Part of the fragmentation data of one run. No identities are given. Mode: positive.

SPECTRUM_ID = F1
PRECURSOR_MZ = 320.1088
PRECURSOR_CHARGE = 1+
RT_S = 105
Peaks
45.034;28
46.040;9
70.920;7
85.099;16
95.083;44
105.069;100
105.121;7
156.082;7
162.043;24
209.997;6
225.170;23
230.120;4
246.060;4
275.994;8

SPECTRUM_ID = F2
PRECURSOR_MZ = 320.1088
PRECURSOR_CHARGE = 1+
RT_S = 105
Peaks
45.034;68
56.055;25
81.071;57
88.076;13
95.084;77
105.069;100
106.023;10
147.079;8
216.137;8
233.903;6
274.232;6
274.275;5

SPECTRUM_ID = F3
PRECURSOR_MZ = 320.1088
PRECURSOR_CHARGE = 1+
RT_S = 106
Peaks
46.039;25
70.071;6
71.089;5
98.105;26
105.070;100
147.119;16
147.816;5
151.113;4
175.119;4
176.073;8
218.164;18
232.750;6

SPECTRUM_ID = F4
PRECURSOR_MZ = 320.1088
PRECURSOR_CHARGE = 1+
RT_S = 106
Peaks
45.034;22
86.033;23
93.067;11
105.070;100
105.120;11
302.239;5

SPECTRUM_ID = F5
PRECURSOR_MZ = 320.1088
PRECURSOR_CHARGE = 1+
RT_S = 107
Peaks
45.033;21
45.061;5
77.035;47
77.094;5
79.055;59
84.082;42
95.083;57
101.112;46
105.070;100
105.136;6
133.103;14
137.976;20
152.079;22
245.159;10

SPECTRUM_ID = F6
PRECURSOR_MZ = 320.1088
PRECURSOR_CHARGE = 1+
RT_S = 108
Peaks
45.034;16
57.071;18
77.038;27
88.021;9
89.060;57
105.072;100
105.133;5
121.066;29
229.099;11

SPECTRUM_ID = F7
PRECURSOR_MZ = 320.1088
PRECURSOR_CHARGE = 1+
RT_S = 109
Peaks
71.091;35
81.072;50
105.068;100
243.190;16
243.249;4

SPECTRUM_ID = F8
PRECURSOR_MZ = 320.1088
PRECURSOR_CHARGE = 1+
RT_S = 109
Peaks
45.033;34
45.070;6
89.060;19
104.077;9
105.067;100
111.118;17
111.147;5
148.110;5
241.119;9

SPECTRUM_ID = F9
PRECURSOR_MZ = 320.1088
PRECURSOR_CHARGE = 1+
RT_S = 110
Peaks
60.047;22
71.083;45
72.085;12
85.103;14
89.056;32
105.067;100

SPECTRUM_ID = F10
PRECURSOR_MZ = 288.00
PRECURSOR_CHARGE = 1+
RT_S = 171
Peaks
58.065;17
84.086;17
144.100;100
144.941;11
145.104;18

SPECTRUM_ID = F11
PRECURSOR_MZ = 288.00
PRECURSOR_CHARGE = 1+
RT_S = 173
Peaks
102.099;5
144.102;100
145.104;25
270.180;20

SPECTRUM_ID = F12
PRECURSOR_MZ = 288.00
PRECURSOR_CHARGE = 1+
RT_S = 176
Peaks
56.057;5
58.067;10
84.083;17
144.056;8
144.103;100
144.166;6
145.103;44

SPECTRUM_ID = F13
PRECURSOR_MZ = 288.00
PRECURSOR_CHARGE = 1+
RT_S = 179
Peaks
71.048;12
84.086;8
113.043;11
144.103;100
145.103;32
270.118;5

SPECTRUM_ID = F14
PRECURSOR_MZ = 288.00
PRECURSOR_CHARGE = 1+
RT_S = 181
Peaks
84.079;16
144.102;100
145.103;57
148.903;9

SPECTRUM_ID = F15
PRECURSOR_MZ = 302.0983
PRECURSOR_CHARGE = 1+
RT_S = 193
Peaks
46.927;7
72.081;100
129.113;13
146.125;25
297.807;14

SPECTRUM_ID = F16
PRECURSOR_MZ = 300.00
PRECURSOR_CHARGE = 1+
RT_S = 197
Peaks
45.034;36
55.051;41
96.078;59
97.097;38
109.042;7
121.103;7
121.137;7
197.013;68
197.058;11
197.118;8
238.258;100
240.235;15
254.238;50
264.259;12

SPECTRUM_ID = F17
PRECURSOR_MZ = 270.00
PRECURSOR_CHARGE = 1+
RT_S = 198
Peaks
70.028;6
70.066;31
71.048;62
74.059;50
79.054;15
93.072;43
93.104;12
95.085;54
98.094;100
101.061;11
133.172;6
250.170;25
252.192;13

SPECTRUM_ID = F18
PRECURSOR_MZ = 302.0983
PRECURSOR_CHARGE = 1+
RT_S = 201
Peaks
110.100;40
129.102;14
147.070;41
149.131;25
164.081;11
213.122;33
213.157;11
239.254;18
284.254;100

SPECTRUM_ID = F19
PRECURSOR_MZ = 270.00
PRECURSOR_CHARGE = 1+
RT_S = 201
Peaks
67.053;100
93.072;15
93.106;6
98.056;15
105.068;34
105.094;13
109.097;25
121.062;25
124.112;31
156.175;29
161.096;10
167.089;20
167.133;6

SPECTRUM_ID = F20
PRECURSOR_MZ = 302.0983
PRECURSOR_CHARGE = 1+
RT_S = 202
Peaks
67.056;69
67.097;8
81.068;100
86.097;50
95.089;57
106.011;8
109.105;54
146.118;44
266.240;16
284.257;25

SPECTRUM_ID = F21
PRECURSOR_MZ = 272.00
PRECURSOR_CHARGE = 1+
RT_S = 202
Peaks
43.020;27
60.951;7
67.052;75
67.080;16
93.068;100
93.117;7
105.068;24
107.083;9
109.100;7
121.105;43
131.080;53
137.091;30
138.084;45
145.104;36
210.216;28
212.196;84
254.223;28
255.731;6

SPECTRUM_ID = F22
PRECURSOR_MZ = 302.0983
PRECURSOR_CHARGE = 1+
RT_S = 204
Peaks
43.020;91
79.055;44
79.096;8
98.100;40
98.925;8
100.112;39
121.094;38
149.138;55
161.141;18
175.108;44
175.144;12
200.859;20
207.204;41
248.235;29
266.207;74
266.303;8
284.254;100

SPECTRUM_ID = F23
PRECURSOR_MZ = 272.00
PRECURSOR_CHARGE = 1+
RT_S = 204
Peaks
44.052;29
55.053;11
57.084;9
67.055;24
70.063;29
79.048;25
95.089;21
98.091;27
109.096;19
110.096;10
121.105;38
147.118;20
149.096;32
210.217;25
226.255;18
236.202;11
254.210;100
254.300;7

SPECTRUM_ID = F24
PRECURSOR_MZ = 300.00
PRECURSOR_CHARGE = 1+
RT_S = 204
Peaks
43.054;25
67.055;18
81.074;9
83.086;18
85.023;23
91.055;20
98.092;8
107.078;12
111.114;25
112.110;9
135.121;10
170.152;13
187.104;11
238.249;80
246.213;8
256.237;10
264.228;30
282.238;100

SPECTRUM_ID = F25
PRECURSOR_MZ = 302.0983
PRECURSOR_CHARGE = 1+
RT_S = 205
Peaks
44.050;15
59.050;16
61.028;40
84.081;23
95.086;45
109.098;41
109.145;6
123.111;31
124.111;10
138.124;29
224.175;14
226.221;9
260.218;12
262.071;17
266.210;48
266.251;46
269.015;10
284.256;100

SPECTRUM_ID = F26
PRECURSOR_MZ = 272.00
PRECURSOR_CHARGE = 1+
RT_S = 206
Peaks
44.053;82
55.052;49
67.050;17
69.070;56
79.060;51
81.070;77
93.068;16
95.086;83
97.102;15
99.042;21
109.097;100
119.087;48
135.081;50
161.136;29
172.128;34
210.219;21
236.208;18
254.222;16

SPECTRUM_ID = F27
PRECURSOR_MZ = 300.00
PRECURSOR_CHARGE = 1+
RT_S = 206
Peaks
44.049;4
45.031;6
56.050;14
70.066;6
79.053;8
83.083;14
86.056;4
91.057;14
109.099;17
119.089;4
123.116;7
147.113;5
168.169;7
183.150;4
238.254;48
240.228;15
282.243;100

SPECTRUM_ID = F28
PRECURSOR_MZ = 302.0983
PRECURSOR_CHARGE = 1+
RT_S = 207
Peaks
44.048;39
44.068;11
70.062;57
71.048;88
81.070;100
102.094;52
102.125;12
109.101;62
116.100;10
121.091;20
121.109;14
133.099;18
164.144;55
170.149;43
192.166;23
196.200;20
240.222;53
284.257;93

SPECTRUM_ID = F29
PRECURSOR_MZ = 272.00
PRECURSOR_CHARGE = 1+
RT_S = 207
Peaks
45.032;31
55.057;33
56.050;37
67.056;100
85.066;20
93.069;44
98.057;47
99.045;20
107.086;65
110.097;36
112.110;44
121.098;49
123.115;23
131.080;26
210.220;50
212.207;23
226.211;25
254.207;58

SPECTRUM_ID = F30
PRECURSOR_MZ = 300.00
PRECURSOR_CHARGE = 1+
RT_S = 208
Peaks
55.056;15
57.033;8
58.066;6
71.050;12
83.087;16
98.102;7
109.107;6
124.109;15
135.082;4
183.144;12
212.200;15
238.254;53
240.235;13
264.234;11
270.235;6
282.242;100

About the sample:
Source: Colostethus imbricolus
Acquired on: 6520 Quadrupole Time-of-Flight LC/MS
Study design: Skin extracts of the poison frog Colostethus imbricolus were analysed by LC-QTOF on an SB-CN column to test for tetrodotoxin (TTX) and its analogues, using a TTX standard as reference. Runs cover pooled skins, arm and leg sections of one frog, and TTX standards with two gradient methods.
This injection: method: 20 min gradient; material: skin
Project: Colostethus imbricolus - SBCN column
Tags: TTX, Dendrobatoidea, Poison frogs, Alkaloids
MassIVE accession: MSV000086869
